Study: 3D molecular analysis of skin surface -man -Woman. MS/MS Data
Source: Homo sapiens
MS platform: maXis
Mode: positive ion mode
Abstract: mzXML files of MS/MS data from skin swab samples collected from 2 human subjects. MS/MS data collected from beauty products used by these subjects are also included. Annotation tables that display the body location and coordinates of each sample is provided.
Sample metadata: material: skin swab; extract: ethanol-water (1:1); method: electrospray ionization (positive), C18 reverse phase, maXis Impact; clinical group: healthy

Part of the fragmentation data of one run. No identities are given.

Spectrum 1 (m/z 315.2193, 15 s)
very strong [above 60% of base peak] at m/z 221.855	274.924	195.871	245.892	257.236.
strong [25-60%] at m/z 272.860	277.932	313.207.
medium [5-25%] at m/z 153.908.

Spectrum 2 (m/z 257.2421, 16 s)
very strong [above 60% of base peak] at m/z 237.223	239.153	204.951	135.117	111.117	203.764	152.952	183.178.
strong [25-60%] at m/z 213.921.

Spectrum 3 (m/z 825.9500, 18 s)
very strong [above 60% of base peak] at m/z 143.059	458.927	246.898	472.848	353.969	566.827	191.961	270.940	245.894	246.926	315.886	561.923	145.012	236.962	581.927	583.935	196.923	321.927.

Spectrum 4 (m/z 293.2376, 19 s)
very strong [above 60% of base peak] at m/z 160.134.
medium [5-25%] at m/z 275.208	235.046	254.911	212.759	161.135	233.149	162.143	142.131	242.875	164.891	273.230	153.948	157.916	291.191	143.125	148.930	232.087.

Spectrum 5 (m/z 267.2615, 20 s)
very strong [above 60% of base peak] at m/z 265.142	216.151	180.893	174.992	231.215	247.030	130.999	209.082	130.049	225.235	109.100	233.158	157.976	229.219	227.817	204.988.
strong [25-60%] at m/z 176.935	219.083.

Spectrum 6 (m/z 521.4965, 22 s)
very strong [above 60% of base peak] at m/z 509.993	183.011.
strong [25-60%] at m/z 223.161	224.072	220.098	507.490	432.979	498.493	413.857	459.754	514.833	505.421	308.142	321.938	451.226	453.944	238.012	501.006.

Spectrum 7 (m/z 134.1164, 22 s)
very strong [above 60% of base peak] at m/z 134.115.
strong [25-60%] at m/z 132.081	132.065	113.959	111.971	132.104	131.965.

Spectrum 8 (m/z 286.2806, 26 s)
very strong [above 60% of base peak] at m/z 146.131	184.935	108.119	284.150	116.965	209.183	279.214	161.078	272.232	183.207	215.207	271.199	251.125	177.165.
strong [25-60%] at m/z 144.101	274.140	266.256	246.842.

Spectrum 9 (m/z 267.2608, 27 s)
very strong [above 60% of base peak] at m/z 209.082	154.939	110.111	174.971	140.111	246.986	249.211	174.992	251.125	247.245	139.842	250.120.
strong [25-60%] at m/z 242.878	230.069	253.784	207.941	178.229.

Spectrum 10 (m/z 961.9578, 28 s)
very strong [above 60% of base peak] at m/z 959.969.
strong [25-60%] at m/z 179.077	862.782	959.002.
medium [5-25%] at m/z 589.014	223.096	714.205	961.952	357.926	162.052	875.642	941.488	922.104	446.773	824.874	714.003	940.963	475.686.

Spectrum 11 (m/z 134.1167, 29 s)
very strong [above 60% of base peak] at m/z 132.102.
strong [25-60%] at m/z 84.874	113.043	104.055.

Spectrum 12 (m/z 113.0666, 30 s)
very strong [above 60% of base peak] at m/z 100.509.
